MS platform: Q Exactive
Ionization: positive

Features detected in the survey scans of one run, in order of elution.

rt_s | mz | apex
1120 | 77.641 | 1.6e5
1120 | 655.330 | 1.5e5
1120 | 845.274 | 1.3e5
1120 | 73.195 | 1.0e5
1121 | 274.897 | 3.9e5
1121 | 169.980 | 3.3e5
1121 | 583.811 | 3.3e5
1121 | 526.831 | 3.0e5
1121 | 528.855 | 2.5e5
1121 | 572.805 | 2.4e5
1121 | 740.814 | 1.5e5
1121 | 82.089 | 9.4e4
1121 | 88.978 | 8.0e4
1121 | 98.309 | 7.8e4
1123 | 550.870 | 2.3e5
1123 | 590.856 | 2.2e5
1123 | 234.820 | 2.2e5
1123 | 656.832 | 2.2e5
1123 | 815.747 | 1.7e5
1123 | 865.785 | 1.7e5
1123 | 678.814 | 1.6e5
1123 | 420.318 | 1.4e5
1123 | 378.879 | 1.3e5
1123 | 77.643 | 1.2e5
1123 | 844.718 | 1.2e5
1123 | 747.828 | 1.1e5
1123 | 102.128 | 1.1e5
1123 | 90.091 | 9.1e4
1123 | 213.160 | 8.3e4
1124 | 128.963 | 2.6e5
1124 | 104.992 | 9.1e4
1126 | 88.076 | 2.1e5
1127 | 146.165 | 2.5e5
1127 | 125.071 | 1.4e5
1127 | 74.096 | 8.5e4
1127 | 136.062 | 7.8e4
1127 | 163.071 | 6.8e4
1129 | 168.939 | 2.0e5
1129 | 195.123 | 6.4e4
1130 | 72.081 | 5.0e5
1132 | 186.944 | 9.5e4
1132 | 224.128 | 8.8e4
1132 | 158.154 | 6.8e4
1132 | 290.853 | 6.0e4
1132 | 224.881 | 5.5e4
1132 | 418.870 | 4.9e4
1133 | 582.272 | 8.3e4
1133 | 186.912 | 5.5e4
1136 | 484.895 | 9.7e4
1136 | 184.889 | 8.1e4
1136 | 74.060 | 7.9e4
1136 | 132.066 | 7.5e4
1136 | 313.143 | 6.5e4
1136 | 111.055 | 6.1e4
1136 | 420.332 | 5.5e4
1136 | 162.953 | 5.3e4
1136 | 228.232 | 5.3e4
1138 | 72.081 | 4.3e5
1138 | 78.956 | 2.4e5
1138 | 279.159 | 1.2e5
1138 | 263.146 | 6.5e4
1138 | 202.922 | 5.9e4
1139 | 172.153 | 8.2e4
1141 | 180.964 | 1.6e5
1141 | 692.784 | 7.9e4
1141 | 103.955 | 5.4e4
1141 | 202.180 | 5.3e4
1141 | 146.931 | 5.0e4
1141 | 230.140 | 4.9e4
1142 | 140.972 | 1.8e5
1142 | 502.813 | 1.6e5
1142 | 630.784 | 8.4e4
1142 | 330.876 | 7.9e4
1142 | 652.766 | 7.4e4
1142 | 674.747 | 7.3e4
1142 | 714.766 | 6.5e4
1142 | 754.783 | 5.2e4
1142 | 780.711 | 4.8e4
1144 | 396.848 | 5.1e5
1144 | 462.820 | 3.0e5
1144 | 418.856 | 2.2e5
1144 | 568.784 | 1.7e5
1144 | 440.838 | 1.6e5
1144 | 480.856 | 1.5e5
1144 | 228.910 | 1.2e5
1144 | 608.803 | 9.6e4
1144 | 524.821 | 9.5e4
1144 | 546.803 | 9.5e4
1144 | 564.839 | 8.7e4
1144 | 586.820 | 8.6e4
1144 | 608.776 | 8.5e4
1144 | 648.821 | 7.4e4
1144 | 732.802 | 6.2e4
1144 | 436.841 | 5.4e4
1145 | 334.873 | 4.4e5
1145 | 312.892 | 2.4e5
1145 | 542.857 | 1.1e5
1145 | 670.803 | 1.1e5
1145 | 502.839 | 1.1e5
1147 | 412.822 | 2.6e5
